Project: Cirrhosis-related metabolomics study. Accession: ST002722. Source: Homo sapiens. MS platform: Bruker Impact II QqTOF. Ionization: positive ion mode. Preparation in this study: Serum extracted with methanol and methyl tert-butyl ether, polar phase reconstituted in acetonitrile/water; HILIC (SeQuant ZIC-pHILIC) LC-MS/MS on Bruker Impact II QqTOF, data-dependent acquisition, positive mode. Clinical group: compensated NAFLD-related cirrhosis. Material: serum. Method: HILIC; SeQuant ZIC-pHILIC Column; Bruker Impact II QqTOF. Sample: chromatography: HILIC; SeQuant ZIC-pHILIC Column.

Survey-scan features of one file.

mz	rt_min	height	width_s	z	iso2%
925.370	17.55	2.2e3	27	-	-
878.028	17.55	2.0e3	42	-	-
893.363	17.55	1.6e3	33	-	-
975.372	17.55	1.3e3	36	-	-
831.014	17.55	1.3e3	48	-	-
898.369	17.55	1.2e3	30	-	-
1002.708	17.55	1.1e3	30	-	-
283.021	17.55	1.0e3	39	-	-
843.700	17.55	1.0e3	25	-	-
893.696	17.55	9.2e2	33	-	-
433.165	17.55	6.7e2	33	-	-
625.999	17.55	6.3e2	36	-	-
872.011	17.55	6.2e2	39	-	-
244.962	17.55	5.6e2	48	-	-
898.034	17.60	2.1e3	30	-	-
186.983	17.60	2.1e3	36	-	-
979.706	17.60	1.8e3	33	3	-
749.010	17.60	1.3e3	48	-	-
272.013	17.60	1.1e3	33	-	-
82.038	17.60	9.8e2	57	-	-
948.367	17.60	8.8e2	36	-	-
529.034	17.60	7.3e2	27	-	-
432.924	17.60	5.8e2	30	-	-
490.970	17.60	4.1e2	27	-	-
803.530	17.65	1.6e3	33	-	-
920.369	17.65	1.6e3	33	3	-
870.520	17.65	1.3e3	48	-	-
975.703	17.65	9.3e2	36	-	-
838.693	17.65	8.0e2	42	-	-
943.031	17.65	7.8e2	31	3	-
714.519	17.65	6.7e2	36	-	-
256.994	17.65	6.7e2	27	-	-
515.317	17.65	6.0e2	25	-	-
722.027	17.65	4.8e2	18	-	-
667.003	17.70	1.2e3	36	-	-
993.519	17.70	8.7e2	45	2	-
201.016	17.70	6.1e2	30	-	-
509.000	17.70	6.0e2	27	-	-
591.006	17.70	5.3e2	24	-	-
590.012	17.75	2.0e3	48	-	-
165.019	17.75	1.0e3	48	-	-
421.001	17.75	7.8e2	48	-	-
163.040	17.75	7.7e2	45	-	-
790.005	17.75	7.5e2	33	-	-
1001.518	17.75	3.8e2	14	-	-
911.527	17.80	1.1e3	27	-	-
888.684	17.80	7.7e2	39	-	-
344.991	17.80	5.3e2	39	-	-
673.518	17.80	4.9e2	42	-	-
979.003	17.85	6.9e2	26	-	-
904.009	17.85	6.8e2	14	-	-
945.010	17.85	6.5e2	14	-	-
896.992	17.90	7.1e2	23	-	-
863.011	17.90	6.9e2	24	-	-
262.988	17.90	5.8e2	21	-	-
557.000	17.90	4.3e2	15	-	-
810.018	17.94	2.5e3	12	-	-
885.019	17.94	2.3e3	9	-	-
687.008	17.94	2.3e3	15	-	-
646.009	17.94	2.2e3	15	-	-
639.002	17.94	1.6e3	18	-	-
851.017	17.94	1.5e3	17	-	-
892.019	17.94	1.4e3	12	-	-
933.024	17.94	1.2e3	12	-	-
605.007	17.94	1.1e3	15	-	-
967.020	17.94	1.1e3	15	-	-
803.512	17.94	1.0e3	15	-	-
713.999	17.94	1.0e3	12	-	-
810.518	17.94	1.0e3	12	-	-
769.994	17.99	1.5e3	18	-	-
736.000	17.99	1.3e3	12	-	-
653.999	17.99	1.1e3	12	-	-
646.990	17.99	8.5e2	18	-	-
926.996	18.04	1.8e3	21	-	-
728.991	18.04	1.4e3	12	-	-
942.967	18.04	1.2e3	18	-	-
687.992	18.04	1.2e3	15	-	-
818.987	18.04	1.1e3	18	-	-
956.984	18.04	1.1e3	18	-	-
784.987	18.04	8.3e2	15	-	-
927.984	18.04	6.0e2	12	-	-
874.978	18.09	2.4e3	21	-	-
352.967	18.09	1.7e3	35	-	-
736.978	18.09	1.1e3	18	-	-
688.980	18.09	7.5e2	12	-	-
785.974	18.09	7.0e2	12	-	-
860.965	18.14	2.0e3	23	-	-
808.947	18.14	1.6e3	23	-	-
890.953	18.14	1.2e3	18	-	-
830.971	18.14	9.5e2	12	-	-
302.952	18.19	2.5e3	29	-	-
106.955	18.19	1.5e3	30	-	-
666.966	18.19	1.3e3	26	-	-
876.940	18.19	1.1e3	20	-	-
584.963	18.19	1.0e3	29	-	-
748.970	18.19	9.4e2	18	-	-
654.977	18.19	8.8e2	23	-	-
794.932	18.24	1.8e3	23	-	-
188.960	18.24	1.6e3	36	-	-
482.934	18.24	1.5e3	25	-	-
502.957	18.24	1.3e3	26	-	-
764.938	18.24	9.2e2	26	-	-
712.932	18.29	2.4e3	23	-	-
518.933	18.29	1.8e3	25	-	-
368.942	18.29	1.5e3	29	-	-
660.916	18.29	1.5e3	23	-	-
301.957	18.29	1.4e3	26	-	-
728.906	18.29	1.2e3	20	-	-
742.921	18.29	1.1e3	20	-	-
698.921	18.29	1.1e3	23	-	-
810.909	18.29	1.1e3	20	-	-
420.955	18.29	9.8e2	29	-	-
468.920	18.29	9.8e2	15	-	-
780.916	18.29	9.7e2	23	-	-
436.929	18.29	8.7e2	28	-	-
892.911	18.29	8.7e2	18	-	-
578.913	18.33	2.3e3	20	-	-
496.908	18.33	1.8e3	25	-	-
682.940	18.33	1.4e3	20	-	-
318.926	18.33	1.4e3	27	-	-
482.893	18.33	1.3e3	20	-	-
600.933	18.33	1.2e3	28	-	-
400.928	18.33	9.6e2	20	-	-
580.910	18.33	8.9e2	19	-	-
714.894	18.33	7.2e2	19	-	-
744.926	18.33	5.0e2	23	-	-
564.897	18.38	1.8e3	22	-	-
384.914	18.38	1.4e3	22	-	-
616.910	18.38	1.1e3	22	-	-
332.901	18.38	8.7e2	18	-	-
594.884	18.38	6.3e2	18	-	-
602.892	18.38	4.3e2	10	-	-
534.906	18.43	1.7e3	22	-	-
414.906	18.43	1.0e3	19	-	-
550.882	18.43	9.7e2	12	-	-
632.886	18.43	9.1e2	22	-	-
288.895	18.43	7.3e2	12	-	-
360.966	18.43	6.3e2	17	-	-
662.874	18.43	5.9e2	17	-	-
112.901	18.43	5.7e2	16	-	-
376.939	18.43	5.3e2	17	-	-
744.876	18.43	4.7e2	19	-	-
114.070	18.47	5.1e2	12	-	-
452.903	18.48	8.6e2	20	-	-
288.935	18.48	5.6e2	19	-	-
520.929	18.48	4.7e2	19	-	-
156.048	18.50	2.5e3	40	-	-
220.908	18.50	8.6e2	18	-	-
566.856	18.50	4.9e2	9	-	-
272.922	18.51	7.8e2	31	-	-
236.921	18.53	8.3e2	8	-	-
124.928	18.55	9.5e2	34	-	-
288.896	18.56	6.5e2	3	-	-
468.880	18.56	6.1e2	4	-	-
204.934	18.57	1.7e3	34	-	-
384.918	18.58	7.4e2	2	-	-
173.990	18.63	6.2e2	4	-	-
360.966	18.63	3.5e2	5	-	-
288.896	18.66	4.6e2	3	-	-
311.209	18.75	4.2e2	2	-	-
106.955	18.79	5.4e2	2	-	-
286.938	18.79	5.1e2	3	-	-
90.981	18.79	3.8e2	2	-	-
106.955	18.88	5.0e2	4	-	-
173.991	18.91	6.0e2	18	-	-
112.900	18.91	5.3e2	5	-	-
112.901	18.99	4.6e2	3	-	-
311.208	19.00	5.3e2	8	-	-
175.034	19.00	5.7e2	3	-	-
217.046	19.02	4.4e2	3	-	-
132.107	19.05	4.4e2	12	-	-
315.239	19.12	6.4e2	2	-	-
315.239	19.19	5.1e2	4	-	-
311.207	19.20	6.4e2	18	-	-
90.981	19.20	5.3e2	5	-	-
187.003	19.23	6.5e2	10	-	-
125.076	19.23	4.9e2	5	-	-
173.991	19.27	7.5e2	13	-	-
128.076	19.28	3.8e2	4	-	-
177.013	19.29	4.8e2	6	-	-
116.076	19.37	3.6e2	2	-	-
73.069	19.39	5.9e2	3	-	-
156.048	19.40	7.1e2	3	-	-
187.002	19.40	5.6e2	2	-	-
217.044	19.40	5.4e2	5	-	-
90.980	19.40	4.7e2	2	-	-
132.107	19.40	4.4e2	2	-	-
82.030	19.44	1.3e3	31	-	-
311.208	19.46	5.1e2	4	-	-
73.068	19.49	5.4e2	7	-	-
173.991	19.49	7.2e2	15	-	-
140.074	19.50	1.2e3	12	-	-
246.213	19.51	9.9e2	68	-	-
305.973	19.51	5.9e2	2	-	-
116.991	19.53	4.6e2	4	-	-
175.034	19.54	7.3e2	33	-	-
125.076	19.60	4.1e2	2	-	-
217.045	19.63	5.1e2	8	-	-
173.991	19.66	7.7e2	12	-	-
116.991	19.68	4.3e2	4	-	-
132.107	19.73	5.2e2	6	-	-
217.044	19.73	4.8e2	2	-	-
125.076	19.78	6.4e2	6	-	-
315.239	19.82	6.2e2	31	-	-
177.012	19.85	4.1e2	3	-	-
73.068	19.87	5.1e2	3	-	-
217.046	19.89	7.2e2	13	-	-
173.990	19.94	5.1e2	7	-	-
315.238	19.98	4.9e2	7	-	-
163.024	20.00	4.7e2	7	-	-
125.076	20.02	5.9e2	9	-	-
155.980	20.03	1.3e3	22	-	-
246.213	20.12	7.1e2	10	-	-
157.023	20.18	1.0e3	27	-	-
177.013	20.20	4.8e2	7	-	-
173.991	20.23	8.5e2	29	-	-
116.991	20.25	7.2e2	3	-	-
73.069	20.25	6.1e2	4	-	-
315.239	20.27	6.4e2	15	-	-
246.213	20.28	6.9e2	11	-	-
125.077	20.29	5.9e2	2	-	-
311.208	20.31	7.6e2	9	-	-
305.973	20.32	5.3e2	17	-	-
246.215	20.34	5.7e2	5	-	-
329.219	20.34	5.3e2	3	-	-
86.100	20.35	6.1e2	3	-	-
277.020	20.38	4.3e2	4	-	-
246.212	20.39	7.3e2	3	-	-
125.076	20.40	6.0e2	6	-	-
175.034	20.41	7.7e2	11	-	-
172.996	20.41	5.1e2	3	-	-
175.034	20.45	7.0e2	9	-	-
132.107	20.45	5.6e2	2	-	-
159.003	20.46	7.1e2	2	-	-
116.990	20.48	4.1e2	3	-	-
305.974	20.48	5.2e2	10	-	-
217.044	20.54	5.1e2	6	-	-
128.075	20.54	5.5e2	3	-	-
246.213	20.55	9.5e2	12	-	-
177.014	20.55	4.4e2	2	-	-
116.991	20.58	5.5e2	2	-	-
173.991	20.59	6.4e2	7	-	-
163.024	20.61	6.1e2	26	-	-
315.241	20.61	5.5e2	4	-	-
305.975	20.61	5.2e2	9	-	-
128.076	20.63	6.0e2	3	-	-
132.107	20.66	5.3e2	2	-	-
175.034	20.68	8.6e2	20	-	-
173.991	20.69	7.0e2	15	-	-
163.025	20.70	7.2e2	8	-	-
128.075	20.71	4.9e2	3	-	-
217.045	20.77	6.1e2	14	-	-
177.013	20.80	5.5e2	5	-	-
128.076	20.81	5.8e2	6	-	-
329.218	20.81	4.1e2	2	-	-
305.973	20.83	6.7e2	3	-	-
73.069	20.83	5.6e2	8	-	-
315.239	20.83	7.1e2	22	-	-
172.994	20.83	5.8e2	5	-	-
159.002	20.85	5.3e2	5	-	-
163.024	20.89	5.9e2	19	-	-
305.973	20.90	7.0e2	6	-	-
125.076	20.91	8.0e2	4	-	-
173.991	20.94	7.2e2	7	-	-
217.045	20.95	7.1e2	9	-	-
125.076	20.95	5.0e2	1	-	-
329.218	20.95	4.7e2	1	-	-
116.076	20.98	4.3e2	2	-	-
246.213	21.02	6.9e2	17	-	-
177.013	21.02	5.1e2	2	-	-
159.002	21.03	6.9e2	12	-	-
128.076	21.03	5.8e2	2	-	-
132.108	21.03	4.4e2	2	-	-
217.044	21.08	5.7e2	8	-	-
173.991	21.10	5.8e2	6	-	-
125.076	21.11	6.0e2	9	-	-
128.076	21.12	4.2e2	3	-	-
159.003	21.12	5.7e2	2	-	-
140.074	21.14	7.0e2	5	-	-
235.056	21.16	4.0e2	3	-	-
128.076	21.23	5.9e2	5	-	-
163.023	21.23	6.8e2	2	-	-
125.076	21.24	6.3e2	7	-	-
329.217	21.24	4.9e2	2	-	-
305.974	21.28	6.5e2	30	-	-
173.991	21.29	6.6e2	21	-	-
159.002	21.30	6.7e2	21	-	-
217.045	21.33	6.7e2	12	-	-
159.002	21.33	6.7e2	21	-	-
315.239	21.34	7.9e2	20	-	-
163.024	21.35	6.1e2	16	-	-
311.208	21.39	8.9e2	16	-	-
128.076	21.39	6.5e2	7	-	-
125.076	21.41	4.5e2	2	-	-
246.213	21.42	7.1e2	6	-	-
116.991	21.42	4.8e2	5	-	-
140.074	21.43	8.7e2	16	-	-
329.219	21.48	6.1e2	3	-	-
305.972	21.51	6.1e2	2	-	-
125.076	21.52	5.1e2	3	-	-
217.044	21.54	6.1e2	7	-	-
217.045	21.60	6.6e2	8	-	-
177.013	21.60	5.8e2	8	-	-
159.002	21.61	7.1e2	17	-	-
125.076	21.62	4.9e2	1	-	-
315.239	21.62	7.9e2	21	-	-
143.060	21.63	4.6e2	4	-	-
172.995	21.68	4.0e2	2	-	-
175.034	21.70	9.7e2	51	-	-
128.076	21.70	7.6e2	5	-	-
217.044	21.72	6.4e2	5	-	-
140.074	21.74	6.8e2	3	-	-
329.218	21.74	4.0e2	2	-	-
132.107	21.76	6.2e2	7	-	-
315.238	21.77	7.9e2	6	-	-
125.076	21.77	5.4e2	26	-	-
140.074	21.78	5.8e2	7	-	-
128.075	21.80	6.8e2	8	-	-
116.991	21.88	6.5e2	6	-	-
163.023	21.90	6.3e2	7	-	-
128.076	21.94	5.4e2	11	-	-
173.991	21.97	6.3e2	26	-	-
177.013	21.97	4.4e2	5	-	-
315.239	21.97	1.0e3	29	-	-
82.030	21.97	7.1e2	12	-	-
163.024	22.05	6.7e2	19	-	-
159.002	22.09	7.7e2	12	-	-
246.213	22.09	5.4e2	4	-	-
235.056	22.11	4.5e2	4	-	-
329.219	22.14	5.2e2	3	-	-
173.991	22.15	7.5e2	30	-	-
177.014	22.15	4.3e2	4	-	-
73.069	22.16	4.5e2	2	-	-
98.980	22.21	1.5e3	11	-	-
246.212	22.26	3.9e2	3	-	-
125.076	22.27	5.4e2	10	-	-
116.075	22.27	4.7e2	5	-	-
128.076	22.28	4.9e2	7	-	-
143.060	22.29	5.0e2	3	-	-
140.073	22.29	4.8e2	5	-	-
86.101	22.30	3.6e2	2	-	-
125.076	22.31	5.3e2	1	-	-
159.002	22.32	6.2e2	13	-	-
126.060	22.32	4.3e2	3	-	-
305.974	22.35	8.6e2	51	-	-
177.013	22.39	6.6e2	7	-	-
163.024	22.43	8.8e2	35	-	-
235.054	22.44	4.5e2	3	-	-
128.077	22.46	8.1e2	4	-	-
217.045	22.47	6.8e2	9	-	-
246.213	22.47	5.2e2	2	-	-
132.108	22.48	4.3e2	2	-	-
126.060	22.50	4.5e2	4	-	-
219.060	22.51	4.4e2	2	-	-
305.975	22.54	6.3e2	2	-	-
116.991	22.54	3.7e2	1	-	-
175.033	22.54	6.3e2	2	-	-
119.094	22.55	4.8e2	3	-	-
128.076	22.56	7.6e2	3	-	-
305.974	22.60	8.9e2	16	-	-
140.074	22.63	6.2e2	5	-	-
177.013	22.65	4.6e2	7	-	-
217.045	22.65	7.9e2	6	-	-
126.060	22.69	3.6e2	4	-	-
159.002	22.69	5.9e2	12	-	-
128.076	22.70	5.7e2	6	-	-
73.068	22.72	5.5e2	3	-	-
177.013	22.73	5.4e2	3	-	-
140.074	22.77	5.9e2	11	-	-
217.044	22.81	6.3e2	8	-	-
311.208	22.87	1.1e3	36	-	-
143.060	22.90	4.8e2	3	-	-
73.069	22.91	5.6e2	5	-	-
128.076	22.93	6.4e2	12	-	-
177.015	22.93	4.9e2	3	-	-
116.991	22.94	5.5e2	7	-	-
125.076	22.94	7.0e2	30	-	-
329.219	22.97	5.9e2	6	-	-
143.060	22.98	5.2e2	6	-	-
217.044	23.00	5.2e2	10	-	-
140.074	23.01	6.8e2	7	-	-
73.068	23.03	6.3e2	3	-	-
175.035	23.04	5.8e2	5	-	-
217.045	23.07	6.5e2	10	-	-
177.013	23.07	3.8e2	1	-	-
305.974	23.09	7.7e2	43	-	-
329.215	23.10	5.5e2	3	-	-
140.074	23.12	4.6e2	3	-	-
132.108	23.14	5.1e2	2	-	-
159.002	23.19	5.8e2	4	-	-
116.990	23.19	4.8e2	3	-	-
329.219	23.20	5.2e2	3	-	-
175.034	23.21	7.7e2	25	-	-
173.991	23.21	5.5e2	11	-	-
177.013	23.22	6.3e2	2	-	-
128.076	23.22	6.1e2	10	-	-
140.075	23.23	6.2e2	6	-	-
116.990	23.25	4.3e2	3	-	-
159.002	23.28	6.8e2	12	-	-
177.012	23.29	5.4e2	4	-	-
